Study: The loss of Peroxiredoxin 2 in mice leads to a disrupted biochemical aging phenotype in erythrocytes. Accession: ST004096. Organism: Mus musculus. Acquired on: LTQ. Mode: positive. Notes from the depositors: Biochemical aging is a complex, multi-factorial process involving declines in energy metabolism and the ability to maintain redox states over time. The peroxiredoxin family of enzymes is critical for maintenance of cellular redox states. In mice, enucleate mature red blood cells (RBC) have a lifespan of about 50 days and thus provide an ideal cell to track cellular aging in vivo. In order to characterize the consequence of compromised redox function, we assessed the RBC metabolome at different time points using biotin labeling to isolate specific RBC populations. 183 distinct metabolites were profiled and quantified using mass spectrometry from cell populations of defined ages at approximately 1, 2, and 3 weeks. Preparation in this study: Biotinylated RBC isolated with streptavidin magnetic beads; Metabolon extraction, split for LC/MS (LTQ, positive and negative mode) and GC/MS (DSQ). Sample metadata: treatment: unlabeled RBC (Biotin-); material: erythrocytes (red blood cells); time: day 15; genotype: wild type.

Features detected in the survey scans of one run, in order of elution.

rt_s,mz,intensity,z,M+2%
288,834.3,2.3e4,-,-
288,313.5,2.0e4,-,-
288,852.0,1.8e4,-,-
288,425.1,1.2e4,-,-
289,591.1,6.2e4,-,-
289,592.1,6.1e4,-,-
289,861.4,6.1e4,-,-
289,644.3,5.5e4,-,-
289,577.5,4.3e4,-,-
289,866.5,3.1e4,-,-
289,342.3,2.7e4,-,-
289,857.3,2.2e4,-,-
289,856.2,2.1e4,-,-
289,156.3,1.3e4,-,-
289,462.1,6.6e3,-,-
289,703.7,5.8e4,-,-
289,585.1,4.3e4,-,-
289,895.4,2.9e4,-,-
289,877.6,2.0e4,-,-
289,597.0,4.5e4,-,-
289,699.1,2.7e4,-,-
289,706.5,2.6e4,-,-
289,899.8,2.5e4,-,-
289,160.4,1.9e4,-,-
289,377.1,7.3e3,-,-
290,720.0,6.2e4,1,-
290,713.9,4.4e4,-,-
290,926.7,4.0e4,-,-
290,750.1,3.9e4,-,-
290,921.7,1.7e4,-,-
290,836.0,1.2e4,-,-
290,632.6,6.5e4,-,-
290,628.3,6.1e4,-,-
290,228.2,6.1e4,-,-
290,733.6,4.7e4,-,-
290,282.3,3.3e4,-,-
290,528.1,3.0e4,-,-
290,538.2,2.3e4,-,-
290,233.5,1.8e4,-,-
290,176.1,1.7e4,-,-
290,932.3,1.7e4,-,-
290,941.0,1.5e4,-,-
290,942.9,1.5e4,-,-
290,101.2,1.4e4,-,-
290,400.5,1.0e4,-,-
291,781.8,6.3e4,-,-
291,633.7,6.0e4,-,-
291,549.6,6.0e4,-,-
291,950.0,5.2e4,-,-
291,550.9,4.9e4,1,-
291,555.3,4.8e4,-,-
291,948.2,4.7e4,-,-
291,947.4,4.7e4,-,-
291,747.5,4.4e4,-,-
291,553.1,3.7e4,-,-
291,544.2,2.0e4,-,-
291,546.2,2.0e4,-,-
291,548.0,1.8e4,-,-
291,664.1,5.4e4,1,-
291,655.6,5.2e4,-,-
291,782.4,5.0e4,-,-
291,658.4,4.8e4,-,-
291,777.5,4.3e4,-,-
291,980.2,3.8e4,-,-
291,765.2,3.5e4,-,-
291,570.1,3.3e4,-,-
291,566.2,2.6e4,-,-
291,803.0,2.0e4,-,-
291,560.4,2.0e4,-,-
291,366.0,6.9e3,-,-
291,582.2,6.5e4,-,-
291,576.4,5.6e4,-,-
291,590.4,5.0e4,-,-
291,578.4,4.9e4,-,-
291,650.1,4.9e4,-,-
291,686.2,4.5e4,-,-
291,657.9,4.4e4,-,-
291,811.2,3.4e4,-,-
291,526.1,3.0e4,-,-
291,810.4,2.8e4,-,-
291,921.2,2.6e4,-,-
291,846.0,1.6e4,-,-
291,414.2,1.2e4,-,-
291,993.9,1.1e4,-,-
292,824.1,6.5e4,1,-
292,693.6,6.1e4,1,-
292,290.3,5.8e4,-,-
292,832.2,5.5e4,-,-
292,695.1,4.7e4,-,-
292,833.7,4.7e4,1,-
292,841.8,4.2e4,-,-
292,699.2,3.5e4,-,-
292,670.6,2.8e4,-,-
292,506.3,2.3e4,-,-
292,702.8,1.7e4,-,-
292,461.3,1.7e4,-,-
292,479.3,9.5e3,-,-
292,125.1,9.1e3,-,-
292,858.3,3.3e4,-,-
292,859.5,3.1e4,1,-
292,730.1,2.4e4,-,-
292,459.3,2.2e4,-,-
292,710.1,2.0e4,-,-
292,641.5,1.7e4,-,-
292,854.1,7.2e3,-,-
292,382.4,6.7e3,-,-
293,637.0,4.1e4,-,-
293,639.8,1.7e4,-,-
293,884.9,1.7e4,-,-
293,534.3,9.2e3,-,-
293,501.3,7.6e3,-,-
293,480.3,6.4e3,-,-
293,651.4,1.8e4,-,-
293,656.5,1.1e4,-,-
293,536.3,7.5e3,-,-
293,467.5,7.0e3,-,-
293,562.3,6.6e4,1,-
293,580.2,2.7e4,-,-
293,586.3,1.7e4,-,-
293,413.4,1.2e4,-,-
293,592.6,1.1e4,-,-
293,657.3,8.9e3,-,-
293,736.0,7.7e3,-,-
294,424.2,1.7e4,-,-
294,626.7,7.2e3,-,-
294,343.2,3.4e4,-,-
294,342.4,2.0e4,-,-
294,423.3,1.7e4,-,-
294,460.3,1.5e4,-,-
294,403.3,1.4e4,-,-
294,446.2,1.4e4,-,-
294,488.2,1.3e4,-,-
294,107.1,6.6e3,-,-
295,409.2,4.6e4,-,-
295,410.2,2.9e4,-,-
295,219.1,2.4e4,-,-
295,637.7,1.6e4,-,-
295,593.4,1.2e4,-,-
295,613.8,8.9e3,-,-
295,364.1,6.9e3,-,-
295,411.3,3.5e4,-,-
295,650.0,1.6e4,-,-
295,372.3,1.2e4,-,-
296,192.1,1.8e4,-,-
296,526.1,1.7e4,1,-
296,634.1,1.6e4,-,-
296,688.1,9.8e3,-,-
296,680.4,9.6e3,-,-
296,267.2,3.1e4,-,-
296,262.1,3.0e4,-,-
296,726.0,1.1e4,-,-
296,686.0,9.9e3,-,-
296,662.1,9.0e3,-,-
296,547.3,6.2e4,1,-
296,498.2,6.0e4,1,-
296,503.3,4.1e4,-,-
296,411.8,3.5e4,-,-
296,659.0,1.7e4,-,-
296,525.1,1.2e4,-,-
296,704.2,9.0e3,-,-
297,399.3,6.3e4,1,-
297,356.2,6.1e4,-,-
297,586.2,5.5e4,1,17
297,402.3,5.0e4,-,-
297,591.4,5.0e4,1,-
297,407.4,3.1e4,-,-
297,386.3,2.8e4,-,-
297,408.4,2.5e4,-,-
297,635.3,2.4e4,-,-
297,339.2,2.2e4,-,-
297,423.2,2.0e4,-,-
297,499.1,1.8e4,-,-
297,376.4,1.5e4,-,-
297,414.0,9.7e3,-,-
297,497.5,8.4e3,-,-
297,670.6,8.0e3,-,-
297,167.0,5.4e4,-,-
297,630.3,2.7e4,1,-
297,357.2,2.6e4,-,-
297,361.2,2.6e4,-,-
297,473.4,2.3e4,-,-
297,443.6,1.8e4,-,-
297,380.2,1.0e4,-,-
297,577.5,8.4e3,-,-
297,457.2,7.5e3,-,-
297,692.0,7.5e3,-,-
297,788.2,7.4e3,-,-
297,747.0,7.0e3,-,-
297,468.1,6.6e3,-,-
298,444.2,2.3e4,-,-
298,160.2,1.7e4,-,-
298,688.8,1.2e4,-,-
298,329.3,6.2e4,-,-
298,352.2,5.4e4,-,-
298,330.1,5.2e4,-,-
298,389.1,3.8e4,-,-
298,353.3,3.4e4,-,-
298,351.2,3.3e4,-,-
298,388.2,3.0e4,-,-
298,350.2,2.9e4,-,-
298,452.4,2.9e4,-,-
298,453.7,2.7e4,-,-
298,390.2,2.1e4,-,-
298,834.4,1.3e4,-,-
298,948.1,1.2e4,1,-
298,518.3,1.1e4,-,-
298,573.2,6.8e3,-,-
298,744.1,6.4e3,-,-
298,129.1,5.5e4,-,-
298,362.2,2.0e4,-,-
298,113.2,1.7e4,-,-
298,594.2,1.0e4,-,-
298,580.2,6.7e3,-,-
299,412.2,2.3e4,-,-
299,607.4,1.4e4,-,-
299,544.1,1.3e4,1,-
299,370.3,4.7e4,-,-
299,706.2,8.2e3,-,-
299,675.7,6.9e3,-,-
299,792.3,6.6e3,-,-
300,505.3,2.6e4,1,23
300,523.1,1.2e4,-,-
300,576.2,3.2e4,1,-
300,500.2,2.4e4,1,-
300,242.2,2.2e4,-,-
300,522.6,1.3e4,-,-
300,408.1,1.1e4,-,-
300,538.1,6.5e3,-,-
301,328.1,4.1e4,-,-
301,327.3,3.1e4,-,-
301,578.3,1.0e4,-,-
301,466.2,9.9e3,-,-
301,829.0,8.2e3,-,-
301,556.2,4.1e4,-,-
301,512.2,3.1e4,1,-
301,517.3,2.8e4,-,-
301,241.2,2.7e4,-,-
301,562.4,1.4e4,-,-
301,520.2,1.3e4,-,-
301,598.2,9.6e3,-,-
301,784.6,7.2e3,-,-
301,581.3,6.9e3,-,-
301,437.2,4.7e4,-,-
301,430.3,1.0e4,-,-
301,604.2,8.0e3,-,-
301,703.1,7.7e3,-,-
301,589.2,7.6e3,-,-
301,536.3,6.8e3,-,-
302,272.2,6.1e4,-,-
302,465.2,1.4e4,-,-
302,464.1,1.1e4,-,-
302,530.2,8.6e3,-,-
302,553.3,8.5e3,-,-
302,649.8,8.4e3,-,-
302,469.1,7.2e3,-,-
302,253.2,6.4e4,-,-
302,458.2,2.3e4,-,-
302,358.3,1.4e4,-,-
302,551.5,1.3e4,-,-
302,672.5,1.0e4,-,-
302,482.3,8.4e3,-,-
302,674.3,7.5e3,-,-
303,411.7,5.2e4,-,-
303,326.4,4.9e4,-,-
303,535.6,1.2e4,-,-
303,646.8,1.1e4,1,-
303,565.3,9.0e3,-,-
303,651.7,8.7e3,-,-
303,690.3,3.9e4,-,-
303,688.3,2.0e4,-,-
303,366.2,1.6e4,-,-
303,582.4,1.2e4,-,-
303,692.4,1.0e4,-,-
303,837.8,8.7e3,-,-
303,509.4,7.9e3,-,-
303,732.5,6.9e3,-,-
304,600.3,5.2e4,1,-
304,644.3,4.4e4,1,-
304,561.4,4.1e4,-,-
304,649.4,3.7e4,-,-
304,605.4,3.6e4,1,-
304,811.1,2.8e4,-,-
304,281.2,2.7e4,-,-
304,477.5,2.6e4,-,-
304,557.3,1.5e4,-,-
304,858.9,1.3e4,-,-
304,626.7,1.1e4,-,-
304,594.7,1.0e4,-,-
304,618.5,8.9e3,-,-
304,657.3,8.1e3,-,-
304,738.8,8.1e3,-,-
304,140.2,7.8e3,-,-
304,777.5,6.5e3,-,-
304,214.2,4.5e4,-,-
304,284.2,4.4e4,-,-
304,686.3,3.7e4,-,-
304,717.7,1.6e4,-,-
304,696.5,1.1e4,-,-
304,877.2,6.6e3,-,-
304,386.4,2.7e4,-,-
304,546.3,1.7e4,-,-
304,485.3,1.3e4,-,-
304,665.6,9.8e3,-,-
305,255.2,4.6e4,-,-
305,720.1,2.3e4,-,-
305,275.2,2.3e4,-,-
305,470.2,2.1e4,-,-
305,590.2,1.6e4,-,-
305,480.2,1.1e4,-,-
305,549.3,9.5e3,-,-
305,613.3,9.5e3,-,-
305,633.1,9.2e3,-,-
305,806.1,9.2e3,-,-
305,519.2,9.1e3,-,-
305,643.2,8.6e3,-,-
305,454.1,6.5e4,-,-
305,285.2,5.2e4,-,-
305,253.3,5.1e4,-,-
305,287.0,4.0e4,-,-
305,294.2,2.3e4,-,-
305,754.5,2.0e4,-,-
305,695.6,1.9e4,-,-
305,479.1,1.7e4,-,-
305,742.9,1.0e4,-,-
305,540.2,9.9e3,-,-
305,730.4,7.9e3,-,-
305,741.4,6.9e3,-,-
306,830.8,4.1e4,-,-
306,453.3,3.2e4,-,-
306,867.0,1.8e4,-,-
306,488.4,1.7e4,-,-
306,716.3,1.5e4,-,-
306,656.6,1.2e4,-,-
306,514.4,1.2e4,-,-
306,544.3,1.0e4,-,-
306,586.2,4.6e4,-,-
306,854.5,4.4e4,-,-
306,855.6,4.0e4,-,-
306,528.3,3.2e4,1,-
306,847.9,3.1e4,1,-
306,784.7,2.8e4,-,-
306,461.1,2.3e4,-,-
306,296.2,1.8e4,-,-
306,532.1,1.5e4,-,-
306,148.2,1.5e4,-,-
306,496.2,1.4e4,-,-
306,524.3,1.3e4,-,-
306,699.2,1.2e4,-,-
306,515.4,1.1e4,-,-
306,701.6,1.0e4,-,-
306,700.2,9.1e3,-,-
306,522.8,8.4e3,-,-
306,436.1,4.9e4,-,-
306,558.3,3.9e4,1,17
306,450.2,3.3e4,-,-
306,836.2,3.3e4,-,-
306,473.5,2.7e4,-,-
306,619.4,2.6e4,-,-
306,856.2,2.6e4,-,-
306,563.5,2.2e4,-,-
306,504.3,2.1e4,-,-
306,282.2,1.9e4,-,-
306,308.2,1.8e4,-,-
306,502.1,1.6e4,-,-
306,472.3,1.4e4,-,-
306,766.5,1.2e4,-,-
306,491.3,1.1e4,-,-
306,585.3,9.6e3,-,-
306,770.5,6.4e3,-,-
307,273.2,3.4e4,-,-
307,800.4,2.5e4,-,-
307,797.4,1.9e4,-,-
307,575.5,1.9e4,-,-
307,467.8,1.8e4,-,-
307,742.5,8.9e3,-,-
307,537.0,8.0e3,-,-
307,460.1,5.2e4,-,-
307,415.2,5.0e4,-,-
307,329.3,4.9e4,-,-
307,459.1,4.2e4,-,-
307,310.1,3.9e4,-,-
307,824.6,3.0e4,-,-
307,825.4,2.9e4,1,25
307,335.2,2.3e4,-,-
307,570.3,1.8e4,1,-
307,608.3,1.6e4,-,-
307,552.2,1.4e4,-,-
307,536.2,1.2e4,-,-
307,623.9,1.1e4,-,-
307,726.1,1.0e4,-,-
307,550.3,9.6e3,-,-
307,358.4,5.6e4,-,-
307,458.1,4.4e4,-,-
307,835.3,4.1e4,-,-
307,323.3,3.6e4,-,-
307,393.1,2.9e4,-,-
307,809.6,2.8e4,-,-
307,553.0,2.6e4,-,-
307,392.1,2.5e4,-,-
307,657.2,1.9e4,-,-
